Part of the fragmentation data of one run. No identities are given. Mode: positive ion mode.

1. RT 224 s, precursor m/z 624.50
(112.8963, 4) (147.0649, 5) (221.0885, 16) (222.0850, 5) (223.0801, 5) (226.0475, 4) (242.0228, 13) (266.9954, 9) (281.0568, 14) (282.0511, 5) (295.1053, 7) (355.0717, 66) (356.0738, 24) (357.0699, 22) (358.0817, 9) (399.9242, 5) (400.9875, 12) (408.8610, 4) (415.0352, 6) (506.8387, 6) (517.8502, 4) (579.1244, 4) (607.7565, 6) (610.1887, 100) (611.1833, 69) (612.1806, 57) (613.1805, 22) (614.1897, 11)

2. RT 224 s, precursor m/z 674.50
(114.8959, 11) (219.0291, 14) (221.0854, 12) (242.0194, 32) (281.0588, 26) (295.1042, 13) (341.0232, 39) (343.0179, 12) (355.0698, 26) (356.0739, 11) (357.0663, 12) (429.0955, 100) (430.0735, 13) (431.0901, 37) (433.8892, 11) (435.0843, 11) (441.9154, 14) (443.1427, 16) (500.4747, 12) (504.6029, 15) (525.9127, 12) (567.7766, 25) (643.7003, 13) (653.8547, 10) (655.8857, 10) (659.7286, 23) (663.8011, 10) (665.7163, 10)

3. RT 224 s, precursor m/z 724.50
(112.8968, 63) (114.8934, 49) (170.0612, 35) (203.0536, 41) (219.0262, 40) (221.0430, 42) (226.0471, 23) (242.0216, 59) (258.0038, 37) (354.7643, 21) (367.9827, 22) (487.9329, 25) (501.8246, 25) (549.7752, 27) (575.7896, 64) (579.9210, 27) (580.9213, 27) (589.7739, 37) (595.7668, 56) (620.9276, 100) (669.8072, 39) (699.8398, 30) (709.7938, 71) (711.8043, 51) (712.7240, 40) (721.2245, 41) (721.6607, 31) (722.6816, 41)

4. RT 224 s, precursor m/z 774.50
(219.0243, 11) (221.0367, 13) (282.0497, 11) (355.0606, 22) (429.1050, 18) (455.8278, 11) (503.1105, 14) (505.1169, 12) (586.7357, 9) (602.9754, 12) (605.8431, 12) (617.9193, 25) (619.7953, 9) (672.8149, 13) (728.9326, 10) (734.6094, 10) (750.6881, 28) (750.8545, 14) (755.6346, 42) (757.7428, 14) (758.2233, 72) (759.2220, 100) (760.2031, 18) (760.2442, 11) (761.2341, 19) (762.8478, 28) (764.6899, 10) (772.2612, 11)

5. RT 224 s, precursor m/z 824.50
(112.8934, 57) (114.8900, 22) (192.0441, 7) (203.0552, 21) (204.0667, 7) (207.0084, 14) (219.0212, 45) (220.0280, 45) (242.0157, 47) (257.9866, 16) (329.1452, 27) (355.0583, 95) (356.0716, 19) (547.8582, 35) (601.8315, 93) (644.0085, 26) (662.7537, 39) (671.9653, 52) (708.5377, 54) (757.0316, 42) (801.5913, 14) (804.1483, 57) (807.6040, 100) (808.7964, 43) (810.5765, 57) (810.8540, 43) (813.7761, 43)

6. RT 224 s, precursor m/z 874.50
(96.9211, 12) (112.8933, 100) (114.8880, 31) (116.8911, 10) (204.0606, 26) (208.0154, 4) (219.0320, 18) (220.0342, 14) (221.0388, 9) (242.0150, 17) (257.9930, 49) (672.6866, 8) (723.7145, 16) (740.4350, 17) (759.8201, 17) (760.4470, 25) (795.3223, 17) (802.3952, 17) (814.5780, 17) (847.5732, 9) (852.7986, 18) (855.5929, 9) (861.7256, 27) (862.3642, 27) (862.7623, 27) (864.4597, 36) (866.9196, 18) (867.7472, 27)

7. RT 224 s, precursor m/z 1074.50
(96.9225, 4) (112.8949, 100) (114.8903, 69) (203.0492, 23) (219.0278, 23) (242.0223, 37) (258.0062, 10) (769.6419, 11) (828.3680, 11) (934.4914, 48) (988.7894, 50) (992.1984, 12) (1004.6839, 38) (1008.4520, 25) (1020.2449, 51) (1056.6594, 26) (1067.5486, 52) (1071.4835, 26)

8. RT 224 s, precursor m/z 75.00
(51.0212, 5) (53.0020, 17) (53.0364, 3) (55.0537, 11) (56.0481, 21) (57.0567, 8) (59.0508, 100) (60.0449, 56) (61.0400, 51) (65.0370, 12) (67.9903, 3) (69.0438, 20) (69.0689, 10) (70.0644, 10) (71.0656, 3) (72.0466, 2) (72.0800, 3)

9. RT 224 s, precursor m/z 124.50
(55.0552, 11) (56.0513, 8) (57.0578, 12) (58.0662, 26) (59.0498, 16) (59.0733, 7) (61.0358, 6) (65.0390, 14) (67.0551, 6) (69.0710, 35) (70.0662, 17) (72.0814, 7) (73.0647, 9) (77.0394, 11) (79.0558, 6) (83.0552, 9) (84.0458, 8) (84.0824, 5) (86.0977, 100) (87.1010, 10) (91.0546, 18) (109.0124, 6) (114.0680, 5) (115.0615, 6) (117.0656, 5) (118.0879, 43) (119.0487, 7) (121.0314, 11)

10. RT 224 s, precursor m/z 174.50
(59.0501, 6) (65.0382, 6) (70.0647, 8) (77.0392, 13) (84.0799, 5) (86.0949, 6) (91.0541, 43) (95.0495, 18) (103.0424, 6) (107.0493, 9) (117.0649, 5) (119.0501, 44) (120.0523, 7) (123.0441, 51) (124.0473, 5) (130.0885, 6) (132.1010, 9) (135.0443, 6) (136.0760, 100) (137.0788, 13) (147.0453, 29) (149.0220, 10) (157.0986, 10) (162.1135, 22) (163.0396, 11) (165.0551, 48) (166.0599, 6) (169.0372, 15)

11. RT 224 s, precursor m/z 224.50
(69.0709, 18) (70.0658, 15) (91.0541, 16) (119.0858, 16) (121.0281, 12) (128.0625, 17) (129.0669, 21) (142.0864, 24) (145.0977, 19) (149.0218, 44) (153.1264, 11) (158.0246, 11) (159.0659, 17) (165.0552, 15) (176.0625, 20) (177.1261, 18) (182.0836, 11) (203.0503, 35) (203.1448, 11) (204.0610, 13) (204.1398, 11) (205.1587, 100) (206.1628, 11) (207.0311, 11) (214.0878, 13) (217.1931, 14) (219.1709, 28) (220.1806, 31)

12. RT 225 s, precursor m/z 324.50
(112.8957, 15) (114.8951, 18) (132.1034, 33) (136.0767, 28) (142.9378, 21) (152.0591, 15) (154.0862, 21) (159.0295, 19) (164.9202, 42) (165.0549, 31) (176.0658, 100) (180.8969, 31) (182.0838, 58) (183.0862, 15) (191.0364, 16) (192.0395, 43) (196.8717, 19) (197.9291, 48) (203.0530, 74) (204.0640, 38) (205.0717, 17) (208.0176, 15) (226.0439, 81) (227.0487, 15) (242.0199, 22) (301.1404, 31) (313.2735, 19) (321.8970, 15)

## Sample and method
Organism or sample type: Homo sapiens
Instrument: TripleTOF 5600+
Sample: clinical group: NASH without carcinoma; method: SWATH positive mode; material: serum
Title: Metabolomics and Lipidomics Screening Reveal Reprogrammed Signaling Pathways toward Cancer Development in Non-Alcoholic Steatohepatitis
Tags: NASH, HCC, Cancer, Metabolomics
